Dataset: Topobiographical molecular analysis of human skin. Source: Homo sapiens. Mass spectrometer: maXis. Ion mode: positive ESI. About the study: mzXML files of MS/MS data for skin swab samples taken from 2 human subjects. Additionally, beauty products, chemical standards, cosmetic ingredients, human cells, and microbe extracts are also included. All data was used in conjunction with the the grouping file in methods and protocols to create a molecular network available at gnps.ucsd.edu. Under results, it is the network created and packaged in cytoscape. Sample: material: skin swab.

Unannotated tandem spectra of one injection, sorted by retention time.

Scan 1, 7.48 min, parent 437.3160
{"peak_list": [[283.262,100],[434.269,15],[284.264,12],[434.772,8],[177.112,7],[435.276,7],[239.233,6],[417.347,5],[427.301,5],[426.792,5],[133.087,4],[199.125,4],[243.152,3],[265.166,3],[221.140,3],[251.075,3],[175.096,3],[354.214,3]]}

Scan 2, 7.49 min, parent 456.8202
{"peak_list": [[283.261,100],[448.301,32],[284.266,18],[446.325,14],[448.806,11],[133.087,10],[232.128,10],[445.828,9],[454.329,7],[199.128,7],[449.302,6],[240.243,6],[239.233,6],[378.355,5],[297.238,5],[285.268,5],[109.100,4],[254.142,4]]}

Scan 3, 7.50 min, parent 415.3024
{"peak_list": [[283.261,100],[412.758,33],[284.264,28],[413.262,23],[412.256,22],[133.083,11],[239.234,11],[174.074,10],[265.161,9],[233.064,7],[218.104,6],[240.120,6],[152.053,5],[241.156,5],[413.760,5],[109.105,5],[240.244,5],[301.238,5]]}

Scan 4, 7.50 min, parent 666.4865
{"peak_list": [[283.261,100],[311.294,53],[649.448,33],[284.265,21],[177.110,19],[133.085,14],[666.478,14],[312.295,10],[221.138,10],[650.457,10],[144.077,9],[342.205,8],[151.098,8],[124.080,8],[651.449,8],[199.120,7],[265.161,7],[305.153,6]]}

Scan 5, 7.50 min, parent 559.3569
{"peak_list": [[479.391,100],[480.398,34],[283.174,30],[285.278,23],[177.110,20],[310.279,17],[497.404,17],[133.085,13],[309.279,13],[221.133,13],[155.098,10],[311.294,10],[265.162,10],[435.364,9],[398.250,8],[481.395,8],[102.066,7],[283.262,7]]}

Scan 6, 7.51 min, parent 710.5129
{"peak_list": [[311.293,100],[283.261,55],[693.478,38],[708.978,18],[694.469,17],[177.108,12],[284.266,12],[133.083,12],[312.300,12],[677.497,12],[707.899,11],[239.148,11],[287.146,9],[700.948,9],[356.320,8],[704.903,8],[638.695,8],[256.161,8]]}

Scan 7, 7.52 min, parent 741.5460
{"peak_list": [[283.262,100],[284.266,19],[311.293,18],[133.084,7],[177.110,4],[312.297,4],[221.137,3]]}

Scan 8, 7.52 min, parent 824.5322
{"peak_list": [[824.524,100],[283.263,53],[177.109,14],[311.290,13],[819.041,11],[221.135,8],[133.086,6],[243.144,6],[822.019,6],[326.214,5],[353.217,5],[779.470,5],[284.263,5],[312.300,5],[419.308,4],[441.989,4],[603.314,4],[190.111,4]]}

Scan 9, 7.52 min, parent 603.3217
{"peak_list": [[283.261,100],[523.416,93],[327.198,57],[291.209,41],[524.426,41],[195.064,39],[222.077,38],[142.935,35],[312.295,35],[133.086,35],[265.097,33],[221.141,32],[311.295,32],[310.282,28],[177.107,25],[365.126,25],[175.094,25],[196.209,24]]}

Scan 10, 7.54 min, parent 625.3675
{"peak_list": [[545.402,100],[546.404,28],[311.297,12],[547.409,5],[283.261,5],[542.444,4],[146.089,3]]}

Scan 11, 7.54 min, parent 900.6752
{"peak_list": [[884.630,100],[221.143,82],[896.619,74],[763.518,69],[284.262,56],[311.290,56],[883.633,56],[847.523,52],[272.211,50],[722.447,50],[283.261,48],[111.042,46],[107.087,44],[133.098,44],[281.160,44],[338.977,44],[694.375,44],[764.524,44]]}

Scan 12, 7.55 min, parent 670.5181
{"peak_list": [[283.262,100],[670.510,61],[284.265,27],[653.483,22],[589.429,14],[590.429,10],[654.487,9],[311.295,4],[133.084,4]]}

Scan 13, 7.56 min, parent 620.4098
{"peak_list": [[540.444,100],[541.447,61],[523.416,35],[311.295,26],[524.426,19],[545.402,16],[542.456,14],[283.261,13],[177.112,11],[327.199,8],[617.364,7],[329.292,7],[312.289,6],[265.163,5],[173.152,5],[168.110,5],[237.138,5],[221.138,5]]}

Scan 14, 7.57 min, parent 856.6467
{"peak_list": [[856.640,100],[852.612,17],[839.611,12],[311.289,11],[854.588,10],[840.600,9],[121.105,8],[760.584,7],[283.268,7],[853.612,7],[133.084,6],[719.492,6],[137.135,6],[109.102,5],[231.090,5],[375.190,5],[691.371,5],[519.344,5]]}

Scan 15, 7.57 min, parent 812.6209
{"peak_list": [[812.610,100],[795.580,15],[796.586,8],[177.111,8],[133.087,7],[675.459,7],[716.556,6],[275.274,6],[109.100,5],[809.540,5],[810.971,5],[647.336,5],[221.140,4],[311.286,4],[810.486,4],[357.214,4],[425.351,3],[547.336,3]]}

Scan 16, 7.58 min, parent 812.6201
{"peak_list": [[812.609,100],[795.586,13],[716.550,10],[796.576,7],[717.567,7],[133.084,4],[109.097,4],[151.147,4],[797.593,4],[283.260,4],[810.566,3],[485.288,3],[721.498,3],[372.237,3],[718.539,3],[508.361,3],[311.300,3],[766.511,3]]}

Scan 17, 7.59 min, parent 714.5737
{"peak_list": [[283.262,100],[633.452,25],[284.265,25],[697.506,23],[711.505,14],[634.453,11],[698.509,9],[712.502,7],[635.456,6],[285.269,6],[311.293,6],[133.085,5],[712.006,4],[312.292,3],[221.142,3],[589.424,3],[415.337,3],[222.148,3]]}

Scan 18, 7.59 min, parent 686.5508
{"peak_list": [[589.426,100],[590.431,36],[669.511,21],[311.289,20],[591.437,15],[670.510,15],[571.419,14],[681.484,14],[680.977,11],[221.134,8],[343.319,7],[133.085,7],[265.160,7],[459.279,7],[283.262,6],[300.193,6],[345.235,6],[611.471,6]]}

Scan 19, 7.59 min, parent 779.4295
{"peak_list": [[779.420,100],[659.467,29],[660.466,11],[678.479,9],[679.485,8],[311.297,7],[310.277,7],[680.488,4],[700.529,4],[309.276,4],[287.149,4],[677.482,4],[133.084,4],[661.483,4],[699.521,4],[350.720,3],[692.374,3],[309.129,3]]}

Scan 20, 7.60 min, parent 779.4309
{"peak_list": [[659.469,100],[678.484,34],[660.480,27],[311.290,12],[677.484,12],[679.478,12],[661.483,11],[777.463,9],[312.297,8],[699.526,8],[700.542,8],[239.086,7],[463.251,7],[775.538,7],[675.468,7],[283.261,6],[774.996,6],[142.933,5]]}

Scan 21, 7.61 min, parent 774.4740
{"peak_list": [[677.480,100],[678.482,33],[659.473,13],[679.486,12],[674.535,5],[680.500,4],[311.292,4],[772.018,3]]}

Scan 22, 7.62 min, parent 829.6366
{"peak_list": [[173.153,100],[231.194,42],[115.111,26],[289.236,20],[309.277,19],[174.155,16],[175.132,11],[232.199,9],[233.173,6],[117.091,6],[347.281,6],[290.243,5],[283.262,5],[291.217,5],[826.449,4],[159.137,4],[311.288,4],[811.578,4]]}

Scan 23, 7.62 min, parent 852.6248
{"peak_list": [[852.612,100],[849.657,8],[848.655,7],[760.573,3],[311.297,2],[231.198,2],[174.156,2],[849.536,2],[850.669,1],[232.197,1]]}

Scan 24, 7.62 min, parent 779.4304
{"peak_list": [[779.420,100],[659.469,36],[678.484,14],[660.473,12],[679.487,9],[677.486,6],[700.531,5],[661.478,4],[239.090,4],[283.115,4],[699.526,3],[680.489,3],[304.230,3],[287.155,3],[311.293,3],[284.263,2],[777.458,2],[283.260,2]]}

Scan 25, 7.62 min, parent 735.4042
{"peak_list": [[615.446,100],[635.465,38],[117.090,32],[173.151,29],[239.086,28],[175.134,26],[633.452,24],[115.111,23],[616.442,23],[634.451,22],[311.292,18],[174.157,17],[283.262,16],[726.000,16],[287.143,15],[569.329,15],[177.110,15],[237.068,14]]}

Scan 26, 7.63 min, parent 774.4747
{"peak_list": [[677.479,100],[678.483,39],[679.487,12],[659.466,6],[673.534,4],[311.292,4]]}

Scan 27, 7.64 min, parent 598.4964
{"peak_list": [[598.488,100],[581.460,54],[133.086,15],[582.466,13],[177.111,11],[343.318,10],[371.227,10],[299.293,7],[221.139,6],[583.468,5],[592.926,5],[255.264,4],[283.265,4],[537.432,3],[117.092,3],[582.407,3],[233.177,3],[481.302,3]]}

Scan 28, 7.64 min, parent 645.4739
{"peak_list": [[645.465,100],[642.512,44],[643.516,25],[133.087,18],[642.464,15],[636.951,14],[312.295,12],[625.440,12],[311.292,11],[643.945,11],[643.471,11],[643.404,9],[468.372,8],[607.428,8],[329.177,8],[239.147,7],[309.278,7],[184.016,7]]}

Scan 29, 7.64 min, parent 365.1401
{"peak_list": [[243.099,100],[179.083,49],[165.081,45],[303.295,43],[363.284,43],[133.082,41],[244.104,39],[347.270,39]]}

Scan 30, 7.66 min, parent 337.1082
{"peak_list": [[337.104,100],[294.226,9],[238.180,7],[335.224,7],[107.071,6],[257.242,6],[305.056,6],[124.050,6],[331.214,6],[335.272,6]]}

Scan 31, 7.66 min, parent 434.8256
{"peak_list": [[283.262,100],[426.305,49],[284.265,28],[173.153,26],[115.112,19],[185.132,18],[339.284,18],[424.331,17],[426.808,15],[301.214,12],[419.239,12],[243.173,12],[214.154,11],[231.198,9],[117.091,8],[400.323,8],[249.104,7],[301.714,7]]}

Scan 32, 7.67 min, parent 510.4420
{"peak_list": [[493.409,100],[510.435,39],[494.412,38],[283.173,30],[133.085,19],[299.293,12],[177.112,9],[284.177,8],[495.412,7],[211.241,6],[221.137,5],[344.316,5],[155.179,4],[496.419,4],[343.319,3],[178.115,3],[449.376,3],[265.162,3]]}

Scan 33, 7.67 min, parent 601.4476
{"peak_list": [[599.437,100],[592.923,94],[133.083,80],[593.425,59],[598.492,59],[599.490,59],[598.442,58],[593.927,51],[569.316,39],[597.721,38],[177.113,37],[221.137,36],[311.290,36],[594.429,32],[134.090,24],[577.667,24],[188.102,23],[465.196,23]]}

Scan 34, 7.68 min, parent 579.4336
{"peak_list": [[579.427,100],[570.915,15],[571.413,14],[133.086,8],[571.908,7],[573.391,5],[177.109,4],[577.391,4],[102.068,4],[124.077,3],[458.776,3],[155.096,2],[284.271,2],[283.258,2],[333.195,2],[573.893,2],[312.304,2],[313.310,2]]}

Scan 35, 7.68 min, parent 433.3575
{"peak_list": [[283.262,100],[173.152,59],[231.194,26],[117.089,24],[115.111,21],[284.263,16],[233.176,13],[175.131,13],[339.285,13],[185.134,9],[149.021,8],[289.239,8],[174.152,8],[387.254,8],[347.276,7],[197.118,7],[232.203,7],[431.306,7]]}

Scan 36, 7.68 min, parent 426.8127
{"peak_list": [[173.154,100],[117.090,53],[115.111,43],[174.152,42],[175.131,34],[185.131,30],[159.136,29],[371.242,22],[311.219,21],[118.093,20],[231.192,16],[233.173,14],[196.127,14],[369.248,14],[387.286,14],[131.067,13],[214.152,13],[123.118,13]]}

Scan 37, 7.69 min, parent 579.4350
{"peak_list": [[570.913,100],[571.414,81],[133.086,55],[571.915,35],[117.091,28],[283.263,23],[573.386,19],[573.898,17],[577.418,17],[377.215,16],[124.079,15],[102.067,14],[144.076,13],[501.378,12],[577.380,12],[127.150,11],[195.120,11],[357.339,11]]}

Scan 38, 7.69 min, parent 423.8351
{"peak_list": [[405.357,100],[173.153,66],[406.359,38],[115.110,27],[117.091,27],[185.135,25],[231.194,20],[175.131,17],[233.174,17],[298.740,16],[289.235,16],[272.196,15],[243.175,14],[195.121,13],[214.155,12],[407.364,12],[415.316,12],[291.215,12]]}

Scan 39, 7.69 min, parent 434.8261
{"peak_list": [[173.152,100],[426.306,94],[426.808,78],[214.154,44],[427.308,30],[424.331,27],[243.174,24],[115.111,21],[185.135,20],[116.113,19],[174.156,19],[283.259,18],[423.826,18],[241.205,17],[289.234,17],[299.247,15],[272.197,15],[290.236,15]]}

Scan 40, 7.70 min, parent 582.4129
{"peak_list": [[582.408,100],[579.427,96],[579.927,91],[580.431,37],[571.416,30],[570.911,29],[133.085,21],[573.385,21],[177.110,18],[571.915,18],[283.264,15],[572.410,10],[441.310,9],[319.758,9],[102.066,8],[313.312,8],[311.297,8],[549.415,7]]}

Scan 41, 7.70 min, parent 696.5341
{"peak_list": [[309.276,100],[696.526,85],[679.498,39],[310.279,24],[283.261,15],[681.488,12],[311.289,12],[680.511,12],[133.083,11],[177.117,10],[694.516,10],[121.102,9],[363.202,9],[305.681,8],[330.238,8],[526.144,8],[443.286,7],[472.778,7]]}

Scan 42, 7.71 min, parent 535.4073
{"peak_list": [[526.887,100],[527.386,65],[529.362,25],[133.085,18],[527.888,18],[528.395,11],[529.868,11],[177.110,10],[406.248,7],[415.767,7],[417.243,7],[417.742,6],[414.760,6],[530.362,6],[532.428,6],[265.163,5],[341.780,5],[415.270,5]]}

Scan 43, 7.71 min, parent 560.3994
{"peak_list": [[557.914,100],[557.413,64],[560.393,47],[548.900,34],[558.418,31],[549.401,28],[551.377,15],[133.084,13],[551.874,12],[549.899,8],[177.111,7],[552.382,6],[550.399,6],[199.124,6],[221.138,5],[134.088,5],[124.081,4],[265.157,4]]}

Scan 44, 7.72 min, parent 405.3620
{"peak_list": [[195.122,100],[133.086,77],[405.356,67],[177.113,21],[283.262,14],[211.236,13],[151.098,11],[299.287,10],[174.114,9],[178.108,9],[181.047,9],[255.264,8],[278.204,8],[170.206,8],[107.065,8],[179.121,8],[285.278,8],[403.189,8]]}

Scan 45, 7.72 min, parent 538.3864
{"peak_list": [[535.901,100],[535.399,90],[526.886,61],[527.388,56],[536.402,48],[529.365,32],[133.084,22],[527.888,22],[529.866,17],[528.390,10],[414.764,9],[377.210,8],[283.263,8],[177.112,7],[417.239,6],[298.163,6],[421.244,6],[406.246,5]]}

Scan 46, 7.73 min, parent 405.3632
{"peak_list": [[195.122,100],[405.358,66],[133.085,65],[177.110,27],[151.094,20],[127.146,13],[299.291,11],[196.127,11],[255.260,8],[165.015,7],[113.130,5],[107.068,5],[140.982,5],[205.108,5],[251.051,5],[337.098,5],[343.321,5],[360.223,5]]}

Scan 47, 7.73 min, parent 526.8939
{"peak_list": [[526.886,100],[524.854,21],[177.113,16],[519.325,16],[518.378,15],[524.349,15],[523.851,15],[313.309,14],[525.375,13],[524.396,13],[133.086,12],[414.759,10],[295.688,10],[362.225,10],[406.248,10],[516.839,10],[287.174,9],[515.854,9]]}

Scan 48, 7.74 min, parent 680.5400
{"peak_list": [[663.505,100],[365.133,66],[311.291,40],[221.133,37],[133.085,31],[175.091,29],[415.248,28],[664.508,25],[177.110,24],[309.189,23],[665.517,23],[95.084,20],[337.306,19],[366.139,19],[275.270,18],[272.198,17],[481.267,17],[283.170,16]]}

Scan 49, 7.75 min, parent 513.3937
{"peak_list": [[513.386,100],[504.873,56],[505.374,37],[507.351,22],[505.875,17],[507.849,10],[133.085,7],[392.747,5],[506.376,5],[510.384,4],[502.874,3],[295.688,3],[177.110,3],[511.382,3],[384.232,3],[496.363,3],[221.136,3],[511.892,2]]}

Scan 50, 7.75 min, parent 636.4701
{"peak_list": [[636.462,100],[628.446,12],[133.084,11],[619.474,9],[283.264,9],[627.950,8],[117.091,7],[221.139,7],[111.114,7],[131.067,6],[177.114,6],[123.115,5],[146.096,5],[311.295,5],[312.292,5],[633.930,5],[109.100,5],[275.267,5]]}

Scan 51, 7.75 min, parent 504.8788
{"peak_list": [[504.873,100],[487.398,84],[133.086,37],[488.404,28],[496.361,25],[392.745,19],[313.309,18],[503.301,18],[177.108,18],[227.127,18],[384.232,18],[221.136,17],[501.843,15],[496.859,14],[331.244,14],[206.137,13],[489.414,13],[427.333,13]]}

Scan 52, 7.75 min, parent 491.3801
{"peak_list": [[482.860,100],[491.374,97],[483.359,51],[485.337,42],[483.861,23],[133.085,19],[485.839,17],[370.734,14],[373.210,9],[484.364,8],[486.336,7],[265.164,6],[177.108,6],[124.079,6],[474.345,6],[317.706,5],[295.687,5],[362.719,5]]}

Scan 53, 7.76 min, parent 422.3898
{"peak_list": [[195.123,100],[405.355,89],[133.086,42],[406.360,42],[177.111,23],[155.175,13],[195.152,11],[134.084,10],[196.137,9],[111.034,9],[151.154,9],[191.118,9],[257.245,9],[275.201,9],[159.178,8],[174.150,8],[262.169,8],[299.299,8]]}

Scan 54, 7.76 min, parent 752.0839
{"peak_list": [[752.075,100],[311.292,20],[173.152,20],[117.089,15],[115.111,8],[312.299,6],[743.559,6],[231.195,5],[750.472,4],[233.171,4],[743.056,3],[283.261,3],[175.132,3],[297.275,3],[313.293,3],[437.292,3],[365.133,3],[232.190,3]]}

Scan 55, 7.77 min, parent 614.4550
{"peak_list": [[133.107,100],[606.037,84],[311.346,61],[612.609,50],[177.141,48],[606.544,46],[612.017,34],[124.099,27],[607.041,27],[102.084,25],[611.051,22],[384.313,20],[213.147,19],[595.562,19],[584.024,17],[609.504,17],[578.502,16],[424.354,15]]}

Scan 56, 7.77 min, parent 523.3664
{"peak_list": [[309.331,100],[521.433,93],[211.123,54],[283.306,54],[521.305,51],[461.210,46],[521.514,46],[493.395,39],[310.332,35],[335.314,32],[479.482,31],[507.502,30],[133.105,26],[199.162,26],[267.320,26],[283.195,26],[515.968,26],[124.142,25]]}

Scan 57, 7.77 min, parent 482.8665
{"peak_list": [[362.280,100],[295.735,44],[133.107,43],[254.184,41],[177.143,40],[480.416,38],[370.796,38],[373.273,37],[474.924,36],[221.176,36],[188.129,34],[313.361,33],[273.720,32],[215.165,27],[265.207,27],[357.393,27],[405.429,26],[362.786,25]]}

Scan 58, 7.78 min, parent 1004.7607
{"peak_list": [[157.150,100],[215.197,96],[1002.792,81],[158.152,78],[309.326,72],[988.875,68],[987.873,62],[1001.298,49],[311.346,46],[1001.811,43],[283.312,41],[982.399,38],[1002.908,38],[291.269,37],[496.916,35],[604.414,35],[283.085,34],[973.948,34]]}

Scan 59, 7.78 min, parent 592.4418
{"peak_list": [[584.121,100],[584.625,55],[133.130,38],[585.127,24],[177.172,22],[586.603,21],[587.099,21],[575.647,17],[221.212,14],[590.605,13],[589.610,13],[95.118,12],[458.946,11],[515.570,11],[305.257,10],[590.107,9],[562.590,9],[393.347,9]]}

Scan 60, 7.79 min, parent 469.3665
{"peak_list": [[461.006,100],[463.484,45],[461.508,33],[463.986,27],[462.005,18],[452.491,11],[133.130,8],[340.325,7],[351.321,6],[177.173,6],[464.485,6],[348.840,5],[462.512,5],[102.103,4],[322.350,4],[364.412,4],[464.981,4],[340.828,3]]}
